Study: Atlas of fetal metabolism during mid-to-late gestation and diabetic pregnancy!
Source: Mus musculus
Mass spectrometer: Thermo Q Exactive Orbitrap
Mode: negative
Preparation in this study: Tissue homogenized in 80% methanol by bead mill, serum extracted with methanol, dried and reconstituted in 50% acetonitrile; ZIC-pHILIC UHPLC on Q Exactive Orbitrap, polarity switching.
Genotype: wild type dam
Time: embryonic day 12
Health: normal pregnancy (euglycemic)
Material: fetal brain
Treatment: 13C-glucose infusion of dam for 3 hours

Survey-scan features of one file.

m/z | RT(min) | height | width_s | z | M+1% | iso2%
348.0241 | 9.29 | 7.7e4 | 19 | - | - | -
319.0422 | 9.29 | 7.6e4 | 38 | - | - | -
196.8934 | 9.29 | 6.0e4 | 35 | - | - | -
336.8858 | 9.29 | 5.4e4 | 29 | - | - | -
406.0320 | 9.29 | 4.3e4 | 35 | - | - | -
304.9810 | 9.29 | 4.2e4 | 41 | - | - | -
246.9671 | 9.29 | 2.7e4 | 19 | - | - | -
424.9492 | 9.29 | 2.6e4 | 13 | - | - | -
198.0031 | 9.29 | 2.6e4 | 35 | - | - | -
232.9011 | 9.29 | 2.6e4 | 26 | - | - | -
276.8942 | 9.29 | 2.5e4 | 19 | - | - | -
74.0232 | 9.29 | 2.5e4 | 38 | - | - | -
289.1144 | 9.34 | 1.8e5 | 19 | 1 | 28 | -
422.0245 | 9.34 | 1.2e5 | 16 | - | - | -
242.0330 | 9.34 | 1.1e5 | 32 | - | - | -
135.0358 | 9.34 | 9.5e4 | 13 | - | - | -
326.9721 | 9.34 | 6.9e4 | 16 | - | - | -
426.9121 | 9.34 | 4.8e4 | 19 | - | - | -
135.0124 | 9.34 | 4.8e4 | 32 | - | - | -
206.9345 | 9.34 | 4.5e4 | 28 | - | - | -
190.9502 | 9.34 | 4.2e4 | 22 | - | - | -
184.8929 | 9.34 | 3.4e4 | 176 | - | - | -
180.9506 | 9.34 | 3.2e4 | 41 | - | - | -
425.0365 | 9.34 | 2.2e4 | 13 | - | - | -
368.9987 | 9.39 | 1.1e5 | 22 | - | - | -
118.9500 | 9.39 | 1.1e5 | 45 | - | - | -
346.9464 | 9.39 | 1.0e5 | 25 | - | - | -
182.8963 | 9.39 | 9.8e4 | 110 | - | - | -
184.0002 | 9.39 | 6.7e4 | 22 | - | - | -
283.5245 | 9.39 | 6.3e4 | 16 | - | - | -
361.0068 | 9.39 | 6.1e4 | 16 | - | - | -
328.9359 | 9.39 | 6.1e4 | 22 | - | - | -
283.0225 | 9.39 | 5.4e4 | 16 | - | - | -
182.0114 | 9.39 | 4.8e4 | 22 | - | - | -
228.9954 | 9.39 | 4.7e4 | 19 | - | - | -
181.0130 | 9.39 | 4.6e4 | 22 | - | - | -
136.9605 | 9.39 | 4.3e4 | 41 | - | - | -
120.5118 | 9.39 | 3.6e4 | 13 | - | - | -
522.0379 | 9.39 | 3.3e4 | 22 | - | - | -
258.9770 | 9.39 | 2.9e4 | 13 | - | - | -
294.0469 | 9.39 | 2.6e4 | 35 | - | - | -
135.0495 | 9.39 | 2.2e4 | 41 | - | - | -
159.0649 | 9.39 | 1.8e4 | 526 | - | - | -
293.9681 | 9.45 | 1.9e5 | 25 | - | - | -
282.0192 | 9.45 | 1.5e5 | 19 | 2 | 43 | -
183.0031 | 9.45 | 9.5e4 | 22 | - | - | -
285.0293 | 9.45 | 9.3e4 | 19 | - | - | -
574.0754 | 9.45 | 7.1e4 | 19 | 1 | 58 | -
390.9532 | 9.45 | 6.0e4 | 35 | - | - | -
576.0816 | 9.45 | 5.3e4 | 22 | - | - | -
425.0786 | 9.45 | 4.9e4 | 22 | - | - | -
391.0249 | 9.45 | 4.1e4 | 16 | - | - | -
587.0270 | 9.45 | 3.1e4 | 16 | - | - | -
184.9511 | 9.45 | 3.1e4 | 38 | - | - | -
364.9567 | 9.45 | 3.1e4 | 25 | - | - | -
284.5277 | 9.45 | 2.7e4 | 13 | - | - | -
314.0772 | 9.45 | 2.3e4 | 19 | - | - | -
161.0077 | 9.45 | 1.8e4 | 22 | - | - | -
139.0133 | 9.50 | 1.1e5 | 25 | - | - | -
79.9555 | 9.50 | 6.6e4 | 25 | - | - | -
207.0450 | 9.50 | 5.9e4 | 32 | - | - | -
371.9449 | 9.50 | 5.9e4 | 19 | - | - | -
176.0185 | 9.50 | 5.7e4 | 25 | - | - | -
178.9019 | 9.50 | 4.6e4 | 60 | - | - | -
219.9769 | 9.50 | 4.2e4 | 22 | - | - | -
196.9898 | 9.50 | 3.2e4 | 19 | - | - | -
353.9345 | 9.50 | 2.6e4 | 13 | - | - | -
106.9792 | 9.50 | 2.5e4 | 13 | - | - | -
701.9393 | 9.50 | 2.5e4 | 25 | - | - | -
104.0338 | 9.50 | 2.2e4 | 22 | - | - | -
249.1485 | 9.50 | 2.0e4 | 94 | - | - | -
281.2478 | 9.50 | 1.7e4 | 214 | - | - | -
205.1586 | 9.50 | 1.6e4 | 245 | - | - | -
625.9333 | 9.55 | 2.0e5 | 28 | 1 | 35 | 18
565.9583 | 9.55 | 1.2e5 | 22 | 2 | 44 | -
241.0107 | 9.55 | 1.2e5 | 19 | - | - | -
264.9800 | 9.55 | 9.2e4 | 22 | 2 | 43 | -
134.9863 | 9.55 | 9.0e4 | 38 | - | - | -
182.9546 | 9.55 | 9.0e4 | 67 | - | - | -
723.9102 | 9.55 | 7.1e4 | 28 | - | - | -
373.0376 | 9.55 | 6.9e4 | 13 | - | - | -
536.0667 | 9.55 | 6.2e4 | 19 | - | - | -
134.9596 | 9.55 | 5.2e4 | 41 | - | - | -
429.0304 | 9.55 | 5.0e4 | 22 | 1 | 47 | -
195.9595 | 9.55 | 4.3e4 | 22 | - | - | -
374.0405 | 9.55 | 4.1e4 | 13 | - | - | -
310.9873 | 9.55 | 4.1e4 | 41 | - | - | -
312.4628 | 9.55 | 3.7e4 | 25 | - | - | -
645.9211 | 9.55 | 3.6e4 | 25 | - | - | -
641.9093 | 9.55 | 3.6e4 | 28 | - | - | -
587.9359 | 9.55 | 3.5e4 | 29 | - | - | -
369.9556 | 9.55 | 3.4e4 | 22 | - | - | -
201.9802 | 9.55 | 2.4e4 | 13 | - | - | -
270.0281 | 9.55 | 2.3e4 | 79 | - | - | -
449.0319 | 9.55 | 2.2e4 | 16 | - | - | -
93.0331 | 9.55 | 2.0e4 | 241 | - | - | -
123.9905 | 9.55 | 1.6e4 | 13 | - | - | -
595.9242 | 9.55 | 1.5e4 | 25 | - | - | -
90.9698 | 9.60 | 2.2e5 | 38 | - | - | -
362.0496 | 9.60 | 2.1e5 | 19 | 1 | 16 | -
